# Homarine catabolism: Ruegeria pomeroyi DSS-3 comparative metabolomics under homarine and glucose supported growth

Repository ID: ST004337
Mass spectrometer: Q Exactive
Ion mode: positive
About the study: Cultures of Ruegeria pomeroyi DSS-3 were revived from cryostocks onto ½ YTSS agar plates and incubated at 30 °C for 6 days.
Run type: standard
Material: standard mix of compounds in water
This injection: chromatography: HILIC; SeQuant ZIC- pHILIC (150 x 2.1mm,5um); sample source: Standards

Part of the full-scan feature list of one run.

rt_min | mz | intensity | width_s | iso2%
7.61 | 141.1135 | 2.8e5 | 158 | -
7.63 | 234.0972 | 3.0e5 | 18 | -
7.66 | 237.0578 | 6.1e5 | 10 | -
7.69 | 118.0654 | 4.4e5 | 56 | -
7.72 | 122.0966 | 2.0e6 | 63 | -
7.74 | 60.0816 | 8.2e5 | 21 | -
7.75 | 559.1508 | 7.5e5 | 18 | -
7.77 | 204.1230 | 1.3e8 | 19 | 1
7.77 | 137.0458 | 1.9e7 | 19 | -
7.77 | 269.0880 | 5.7e6 | 19 | -
7.77 | 307.0438 | 1.3e6 | 23 | -
7.77 | 332.0965 | 8.6e5 | 21 | -
7.77 | 372.1513 | 5.2e5 | 16 | -
7.77 | 537.1688 | 4.7e5 | 13 | -
7.78 | 291.0699 | 5.0e6 | 21 | -
7.78 | 85.0290 | 8.6e5 | 20 | -
7.78 | 327.1411 | 7.1e5 | 17 | -
7.78 | 138.0429 | 2.8e5 | 16 | -
7.89 | 171.1128 | 1.7e6 | 257 | -
7.92 | 313.0893 | 9.8e5 | 16 | -
7.92 | 86.0606 | 4.7e5 | 49 | -
7.96 | 122.0715 | 1.6e6 | 4 | -
7.96 | 112.0872 | 1.2e6 | 4 | -
7.96 | 97.0765 | 1.2e6 | 4 | -
7.96 | 140.0818 | 1.0e6 | 4 | -
7.96 | 110.0716 | 9.5e5 | 4 | -
7.96 | 136.0870 | 9.0e5 | 4 | -
7.96 | 123.0667 | 8.5e5 | 4 | -
7.96 | 124.0871 | 7.8e5 | 4 | -
7.96 | 137.0822 | 7.3e5 | 4 | -
7.96 | 166.1227 | 7.2e5 | 4 | -
7.96 | 151.0978 | 6.2e5 | 4 | -
7.96 | 179.0927 | 5.1e5 | 4 | -
7.96 | 149.0822 | 5.0e5 | 4 | -
7.96 | 125.0711 | 3.9e5 | 4 | -
7.96 | 114.0665 | 3.8e5 | 11 | -
7.96 | 108.0560 | 3.6e5 | 4 | -
7.96 | 126.0664 | 3.3e5 | 4 | -
7.96 | 193.1085 | 3.1e5 | 5 | -
7.96 | 111.0920 | 2.8e5 | 4 | -
7.97 | 206.1023 | 4.6e5 | 19 | -
7.99 | 257.0995 | 1.7e6 | 16 | 2
7.99 | 308.1339 | 3.1e5 | 21 | -
8.00 | 87.0446 | 3.0e5 | 20 | -
8.13 | 73.0767 | 4.8e6 | 4 | -
8.13 | 101.0714 | 4.2e6 | 4 | -
8.13 | 98.0718 | 4.0e6 | 4 | -
8.13 | 112.0873 | 2.3e6 | 4 | -
8.13 | 97.0765 | 2.0e6 | 4 | -
8.13 | 202.1187 | 1.4e6 | 6 | -
8.13 | 140.0818 | 1.2e6 | 4 | -
8.13 | 87.0923 | 8.5e5 | 4 | -
8.13 | 166.1227 | 8.4e5 | 4 | -
8.13 | 124.0871 | 8.1e5 | 4 | -
8.13 | 110.0716 | 7.9e5 | 4 | -
8.13 | 232.1544 | 7.7e5 | 4 | -
8.13 | 85.0766 | 7.1e5 | 4 | -
8.13 | 218.1388 | 7.0e5 | 4 | -
8.13 | 141.0659 | 7.0e5 | 4 | -
8.13 | 102.0666 | 6.3e5 | 4 | -
8.13 | 122.0715 | 6.0e5 | 4 | -
8.13 | 89.0715 | 5.2e5 | 4 | -
8.13 | 136.0870 | 5.1e5 | 4 | -
8.13 | 154.0975 | 5.0e5 | 4 | -
8.13 | 151.0978 | 4.9e5 | 4 | -
8.13 | 115.0869 | 4.9e5 | 4 | -
8.13 | 111.0920 | 3.7e5 | 4 | -
8.13 | 130.0976 | 3.7e5 | 6 | -
8.13 | 84.0563 | 3.5e5 | 4 | -
8.13 | 103.0870 | 3.3e5 | 4 | -
8.13 | 116.0821 | 3.2e5 | 7 | -
8.13 | 117.0661 | 3.0e5 | 5 | -
8.13 | 161.0921 | 3.0e5 | 6 | -
8.13 | 102.0554 | 2.8e5 | 4 | -
8.13 | 127.0867 | 2.7e5 | 4 | -
8.13 | 145.0972 | 2.6e5 | 4 | -
8.13 | 113.0713 | 2.5e5 | 4 | -
8.16 | 190.1074 | 1.1e6 | 83 | -
8.19 | 179.0047 | 7.4e6 | 4 | -
8.19 | 97.0765 | 4.8e6 | 4 | -
8.19 | 112.0872 | 3.9e6 | 4 | -
8.19 | 98.0717 | 3.4e6 | 4 | -
8.19 | 232.1543 | 2.7e6 | 4 | -
8.19 | 155.0815 | 2.2e6 | 5 | -
8.19 | 124.0871 | 2.1e6 | 4 | -
8.19 | 218.1387 | 1.9e6 | 4 | -
8.19 | 166.1226 | 1.9e6 | 4 | -
8.19 | 110.0716 | 1.8e6 | 4 | -
8.19 | 140.0818 | 1.7e6 | 4 | -
8.19 | 122.0714 | 1.5e6 | 4 | -
8.19 | 111.0920 | 1.2e6 | 4 | -
8.19 | 139.0501 | 1.2e6 | 4 | -
8.19 | 151.0977 | 1.1e6 | 4 | -
8.19 | 144.1019 | 9.8e5 | 4 | -
8.19 | 136.0618 | 9.6e5 | 4 | -
8.19 | 154.0974 | 9.5e5 | 5 | -
8.19 | 95.0609 | 8.2e5 | 4 | -
8.19 | 204.0868 | 8.0e5 | 7 | -
8.19 | 121.0762 | 7.7e5 | 7 | -
8.19 | 186.0761 | 7.6e5 | 6 | -
